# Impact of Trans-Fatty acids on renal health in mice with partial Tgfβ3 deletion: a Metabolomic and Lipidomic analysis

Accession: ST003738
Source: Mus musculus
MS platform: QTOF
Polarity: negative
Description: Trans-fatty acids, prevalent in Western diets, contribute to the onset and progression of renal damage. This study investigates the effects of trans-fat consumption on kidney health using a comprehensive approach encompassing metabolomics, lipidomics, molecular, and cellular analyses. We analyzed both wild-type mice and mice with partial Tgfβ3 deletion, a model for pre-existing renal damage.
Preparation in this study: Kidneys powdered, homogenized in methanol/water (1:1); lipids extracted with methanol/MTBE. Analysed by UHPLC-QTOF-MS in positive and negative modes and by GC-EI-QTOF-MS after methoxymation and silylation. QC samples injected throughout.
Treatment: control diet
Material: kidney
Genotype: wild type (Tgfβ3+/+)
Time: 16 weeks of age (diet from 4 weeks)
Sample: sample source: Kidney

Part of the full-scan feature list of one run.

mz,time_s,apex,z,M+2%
300.936,1055,9.5e2,-,-
875.685,1056,2.9e3,1,-
329.030,1056,1.8e3,-,-
377.948,1056,1.1e3,-,-
890.691,1057,2.1e3,1,-
376.949,1057,1.1e3,-,-
745.049,1057,1.0e3,-,-
790.548,1057,9.6e2,-,-
878.602,1057,9.6e2,-,-
597.010,1057,9.5e2,-,-
878.089,1057,9.4e2,-,-
844.684,1058,2.4e3,1,-
301.932,1058,1.9e3,-,-
1022.176,1058,1.6e3,-,-
356.030,1058,1.6e3,-,-
876.623,1059,2.7e3,1,-
1042.121,1059,2.1e3,-,-
1044.118,1059,1.1e3,-,-
1030.115,1059,1.1e3,-,-
1041.125,1060,1.9e3,-,-
684.614,1060,1.8e3,1,-
1028.123,1060,1.7e3,-,-
829.505,1060,1.7e3,1,-
858.458,1061,2.0e3,1,-
744.048,1061,1.4e3,-,-
177.956,1061,1.1e3,-,-
98.938,1061,1.0e3,-,-
838.400,1062,1.9e3,1,101
1070.701,1062,1.2e3,1,-
175.910,1062,9.9e2,-,-
803.505,1062,9.4e2,-,-
182.897,1065,1.1e3,-,-
780.373,1065,1.1e3,-,-
767.530,1066,1.7e3,1,-
1054.147,1066,1.5e3,-,-
737.593,1066,1.3e3,-,-
746.045,1066,1.1e3,-,-
178.911,1066,9.8e2,-,-
730.570,1066,9.7e2,-,-
130.943,1066,9.6e2,-,-
755.505,1067,2.6e3,1,-
803.429,1067,1.6e3,-,-
859.626,1067,1.6e3,-,-
1043.120,1067,1.5e3,-,-
788.439,1067,1.4e3,-,-
266.151,1067,1.4e3,-,-
796.478,1068,2.0e3,1,-
1180.791,1068,1.4e3,1,-
707.594,1069,2.1e3,-,-
680.575,1069,1.6e3,1,51
774.541,1069,9.4e2,-,-
786.448,1070,2.1e3,1,-
777.511,1070,1.6e3,-,-
99.945,1070,1.2e3,-,-
431.979,1070,1.1e3,-,-
281.951,1070,1.1e3,-,-
644.599,1070,1.0e3,-,-
772.542,1070,9.6e2,-,-
789.423,1071,1.2e3,-,-
442.973,1071,1.0e3,-,-
1055.147,1071,1.0e3,-,-
753.506,1072,1.3e3,-,-
804.373,1072,1.2e3,-,-
822.435,1072,1.1e3,-,-
689.535,1072,1.0e3,-,-
806.370,1073,1.2e3,-,-
241.058,1073,9.6e2,-,-
378.080,1073,9.6e2,-,-
327.184,1075,1.1e3,-,-
780.584,1075,1.1e3,-,-
858.622,1076,2.9e3,-,-
710.630,1077,1.9e3,1,-
882.620,1077,1.8e3,-,-
1040.126,1078,2.3e3,-,-
592.051,1078,1.0e3,-,-
1053.149,1079,2.2e3,-,-
842.671,1079,1.2e3,-,-
803.572,1080,9.8e2,-,-
975.620,1081,1.1e3,-,-
874.697,1082,2.8e3,-,-
883.626,1083,1.1e3,-,-
218.983,1083,9.4e2,-,-
1018.739,1084,2.7e3,-,-
863.685,1084,1.1e3,-,-
962.604,1084,1.0e3,-,-
864.687,1084,1.0e3,-,-
129.976,1084,9.8e2,-,-
974.617,1085,1.5e3,-,-
198.892,1085,9.7e2,-,-
1019.743,1087,1.8e3,-,-
967.633,1087,1.6e3,1,-
977.588,1088,1.8e3,1,45
976.585,1089,1.7e3,-,-
150.962,1090,1.3e3,-,-
771.638,1091,1.1e3,-,-
117.933,1091,1.0e3,-,-
236.949,1092,9.4e2,-,-
118.943,1094,1.0e3,-,-
872.683,1095,1.5e3,1,-
757.501,1097,1.3e3,-,-
776.428,1098,2.1e3,1,42
766.400,1098,1.7e3,1,76
786.457,1098,1.3e3,-,-
777.520,1099,1.3e3,-,-
239.906,1099,1.0e3,-,-
294.954,1099,1.0e3,-,-
188.948,1101,1.1e3,-,-
781.519,1101,9.6e2,-,-
827.448,1102,1.8e3,-,-
818.414,1103,2.1e3,1,-
807.520,1104,1.8e3,1,-
836.473,1105,2.0e3,1,-
755.493,1106,1.8e3,1,-
828.445,1106,1.6e3,-,-
834.620,1106,1.3e3,-,-
683.594,1106,1.3e3,-,-
666.064,1106,1.2e3,-,-
656.574,1107,1.0e3,-,-
456.008,1107,1.0e3,-,-
958.623,1109,9.5e2,-,-
218.884,1110,1.2e3,-,-
1110.173,1112,1.9e3,-,-
307.969,1112,9.3e2,-,-
378.081,1116,9.9e2,-,-
429.047,1118,1.4e3,-,-
832.606,1120,2.3e3,-,-
834.673,1120,1.9e3,-,-
368.005,1120,9.3e2,-,-
709.609,1122,1.5e3,1,-
682.591,1122,1.4e3,-,-
646.615,1122,1.1e3,-,-
988.621,1122,1.1e3,-,-
781.507,1123,2.7e3,-,-
792.416,1125,1.5e3,1,-
812.474,1125,1.2e3,-,-
847.650,1125,1.1e3,-,-
797.655,1125,9.8e2,-,-
218.871,1126,1.8e3,-,-
99.945,1126,1.3e3,-,-
994.651,1126,1.1e3,-,-
110.981,1126,9.8e2,-,-
926.665,1127,3.1e3,-,-
802.445,1127,1.8e3,1,46
1002.597,1128,1.7e3,1,59
794.414,1128,1.3e3,-,-
672.026,1128,1.2e3,-,-
236.949,1128,1.1e3,-,-
993.648,1129,1.7e3,-,-
357.026,1129,9.9e2,-,-
188.933,1131,1.0e3,-,-
299.027,1131,9.9e2,-,-
255.942,1132,1.5e3,-,-
1096.194,1132,1.3e3,-,-
1113.169,1132,1.2e3,-,-
668.619,1132,9.3e2,-,-
366.907,1133,9.7e2,-,-
1098.188,1134,1.1e3,-,-
305.861,1134,1.0e3,-,-
201.896,1135,1.1e3,-,-
460.001,1136,2.3e3,-,-
330.952,1136,1.9e3,-,-
1111.174,1136,1.7e3,-,-
1088.158,1136,9.9e2,-,-
147.940,1136,9.5e2,-,-
877.700,1137,2.2e3,-,-
518.037,1137,1.0e3,-,-
709.609,1141,3.0e3,1,-
1100.146,1141,1.9e3,-,-
646.615,1141,1.7e3,1,-
760.607,1141,9.9e2,-,-
682.591,1142,2.3e3,1,-
859.525,1142,1.1e3,-,-
771.480,1142,1.0e3,-,-
307.969,1142,1.0e3,-,-
1102.141,1143,2.0e3,1,-
878.704,1143,1.3e3,-,-
1097.195,1144,1.3e3,-,-
774.557,1144,1.0e3,-,-
914.665,1144,9.5e2,-,-
784.509,1145,1.1e3,-,-
712.645,1146,2.8e3,1,-
365.921,1146,9.4e2,-,-
765.624,1149,9.5e2,-,-
779.542,1150,1.7e3,1,-
913.661,1151,1.5e3,-,-
1101.145,1152,1.7e3,-,-
207.972,1152,9.7e2,-,-
166.994,1153,1.0e3,-,-
741.083,1153,9.4e2,-,-
178.911,1154,1.1e3,-,-
189.932,1154,1.1e3,-,-
494.876,1154,1.1e3,-,-
129.867,1156,2.0e3,-,-
121.029,1156,9.5e2,-,-
523.989,1158,1.5e3,-,-
597.009,1158,1.1e3,-,-
451.968,1159,1.0e3,-,-
670.029,1164,1.7e3,-,-
953.107,1164,9.6e2,-,-
465.920,1165,1.3e3,-,-
1117.140,1166,1.5e3,1,-
1104.135,1166,1.2e3,-,-
371.958,1166,1.0e3,-,-
820.064,1166,9.8e2,-,-
374.955,1167,2.9e3,-,-
596.009,1167,2.0e3,-,-
329.958,1167,1.4e3,-,-
1092.113,1167,1.1e3,-,-
806.066,1167,1.0e3,-,-
1115.145,1168,1.7e3,-,-
377.948,1168,1.2e3,-,-
110.980,1168,1.0e3,-,-
402.975,1168,1.0e3,-,-
208.983,1169,1.0e3,-,-
521.991,1170,2.5e3,-,-
342.846,1170,9.5e2,-,-
430.009,1172,9.7e2,-,-
158.939,1175,1.0e3,-,-
956.968,1176,1.1e3,-,-
117.933,1177,1.0e3,-,-
1124.169,1178,2.7e3,1,-
871.690,1178,1.1e3,-,-
368.005,1178,1.1e3,-,-
785.531,1179,2.2e3,1,-
1116.140,1179,2.0e3,-,-
1112.171,1179,1.8e3,-,-
790.481,1179,1.3e3,-,-
759.536,1179,1.0e3,-,-
371.004,1179,1.0e3,-,-
814.488,1180,2.4e3,1,-
1114.147,1180,2.0e3,-,-
800.512,1180,1.2e3,-,-
305.862,1180,9.6e2,-,-
444.019,1181,1.3e3,-,-
745.047,1182,1.0e3,-,-
336.869,1183,9.3e2,-,-
1005.618,1185,1.6e3,-,-
250.984,1185,9.5e2,-,-
996.668,1186,1.1e3,-,-
990.636,1186,9.6e2,1,-
1127.167,1187,1.9e3,-,-
336.877,1187,1.2e3,-,-
117.934,1187,1.0e3,-,-
448.975,1188,1.4e3,-,-
648.629,1189,1.3e3,-,-
191.931,1189,9.9e2,-,-
711.626,1190,2.3e3,1,-
684.606,1190,1.7e3,1,42
929.685,1190,1.2e3,-,-
324.890,1190,9.7e2,-,-
1128.166,1192,1.4e3,1,-
178.911,1192,1.2e3,-,-
928.681,1193,2.6e3,-,-
336.858,1193,1.0e3,-,-
918.668,1194,1.2e3,1,-
110.981,1194,1.1e3,-,-
1004.613,1195,1.4e3,-,-
862.700,1196,1.5e3,-,-
147.894,1196,9.9e2,-,-
995.664,1198,1.6e3,-,-
198.892,1198,1.2e3,-,-
671.029,1198,1.1e3,-,-
118.980,1198,1.1e3,-,-
1186.189,1200,1.6e3,-,-
804.069,1201,1.2e3,-,-
1178.155,1201,1.2e3,-,-
505.802,1201,9.7e2,-,-
180.917,1206,1.6e3,-,-
1187.187,1206,1.2e3,-,-
444.017,1207,1.2e3,-,-
1189.165,1208,1.6e3,-,-
336.859,1208,1.1e3,-,-
1166.133,1208,1.0e3,-,-
330.952,1209,1.7e3,-,-
148.917,1209,1.1e3,-,-
741.081,1209,9.6e2,-,-
143.938,1209,9.5e2,-,-
233.861,1209,9.4e2,-,-
336.868,1213,1.3e3,-,-
1094.928,1214,1.4e3,-,-
123.878,1214,1.2e3,-,-
330.894,1214,9.5e2,-,-
172.909,1215,1.1e3,-,-
402.976,1215,9.5e2,-,-
524.848,1217,1.0e3,-,-
188.933,1219,1.3e3,-,-
522.991,1219,1.3e3,-,-
353.859,1219,1.2e3,-,-
289.935,1219,9.5e2,-,-
598.007,1220,1.3e3,-,-
430.011,1220,9.4e2,-,-
188.947,1221,1.3e3,-,-
1201.186,1222,1.5e3,-,-
340.856,1222,1.0e3,-,-
740.678,1223,9.7e2,-,-
124.934,1223,9.6e2,-,-
449.971,1224,1.8e3,1,-
344.861,1224,9.4e2,-,-
208.983,1225,1.0e3,-,-
233.947,1225,9.7e2,-,-
467.917,1226,1.0e3,-,-
708.654,1228,1.0e3,-,-
248.884,1228,1.0e3,-,-
222.950,1228,1.0e3,-,-
482.816,1228,9.8e2,-,-
1185.193,1229,1.5e3,-,-
363.927,1229,1.2e3,-,-
151.896,1229,9.3e2,-,-
1175.163,1231,1.6e3,-,-
172.909,1231,1.1e3,-,-
524.849,1231,9.3e2,-,-
180.914,1233,1.4e3,-,-
342.845,1233,1.1e3,-,-
398.884,1233,9.3e2,-,-
1176.160,1234,2.0e3,1,-
730.051,1234,1.8e3,-,-
1190.160,1234,1.7e3,-,-
207.921,1234,1.3e3,-,-
1171.213,1234,1.1e3,-,-
795.952,1235,9.3e2,-,-
236.948,1236,1.2e3,-,-
473.284,1236,1.1e3,-,-
236.926,1236,9.8e2,-,-
141.889,1237,1.1e3,-,-
93.035,1237,1.1e3,-,-
1174.164,1239,1.7e3,-,-
92.902,1240,1.0e3,-,-
1198.188,1241,2.0e3,-,-
201.895,1241,1.2e3,-,-
250.983,1241,1.2e3,-,-
1170.212,1241,1.2e3,-,-
340.858,1241,9.7e2,-,-
147.011,1241,9.6e2,-,-
1191.159,1242,1.2e3,-,-
233.946,1242,1.1e3,-,-
152.899,1242,1.1e3,-,-
128.933,1242,9.5e2,-,-
148.917,1243,1.3e3,-,-
162.933,1243,9.9e2,-,-
1184.192,1244,1.6e3,-,-
110.979,1244,1.4e3,-,-
255.941,1244,1.2e3,-,-
746.044,1245,1.1e3,-,-
455.793,1245,1.0e3,-,-
1200.187,1247,1.9e3,-,-
256.935,1248,1.9e3,-,-
468.830,1248,9.9e2,-,-
188.933,1249,1.6e3,-,-
236.943,1249,1.2e3,-,-
1192.156,1250,1.0e3,-,-
291.882,1250,1.0e3,-,-
157.931,1253,1.1e3,-,-
1172.205,1253,1.0e3,-,-
163.978,1253,9.6e2,-,-
272.866,1253,9.6e2,-,-
404.976,1253,9.5e2,-,-
1199.189,1255,2.0e3,-,-
117.936,1255,1.4e3,-,-
656.032,1255,1.2e3,-,-
1202.185,1255,1.1e3,-,-
178.951,1256,1.2e3,-,-
147.011,1256,1.1e3,-,-
147.893,1256,1.1e3,-,-
344.862,1256,1.0e3,-,-
239.904,1257,1.1e3,-,-
416.849,1257,1.1e3,-,-
573.789,1258,1.2e3,-,-
452.921,1258,9.5e2,-,-
188.947,1259,1.7e3,-,-
430.012,1259,9.8e2,-,-
310.990,1260,9.5e2,-,-
207.920,1261,1.1e3,-,-
451.969,1261,1.0e3,-,-
1188.168,1262,1.5e3,-,-
398.883,1262,1.0e3,-,-
494.878,1262,9.8e2,-,-
524.981,1262,9.4e2,-,-
303.862,1263,1.3e3,-,-
201.894,1263,9.9e2,-,-
878.087,1264,1.1e3,-,-
222.950,1265,1.2e3,-,-
143.938,1266,1.4e3,-,-
377.947,1267,1.1e3,-,-
880.085,1267,1.1e3,-,-
269.131,1268,9.5e2,-,-
336.868,1269,1.8e3,-,-
340.204,1269,9.5e2,-,-
480.880,1269,9.4e2,-,-
342.846,1270,1.1e3,-,-
190.888,1271,1.3e3,-,-
148.917,1271,1.1e3,-,-
128.932,1271,9.8e2,-,-
289.936,1271,9.6e2,-,-
191.951,1272,2.9e3,-,-
323.899,1272,1.0e3,-,-
175.910,1273,1.3e3,-,-
92.903,1273,1.1e3,-,-
267.934,1273,1.1e3,-,-
376.950,1275,1.4e3,-,-
1259.211,1275,1.3e3,-,-
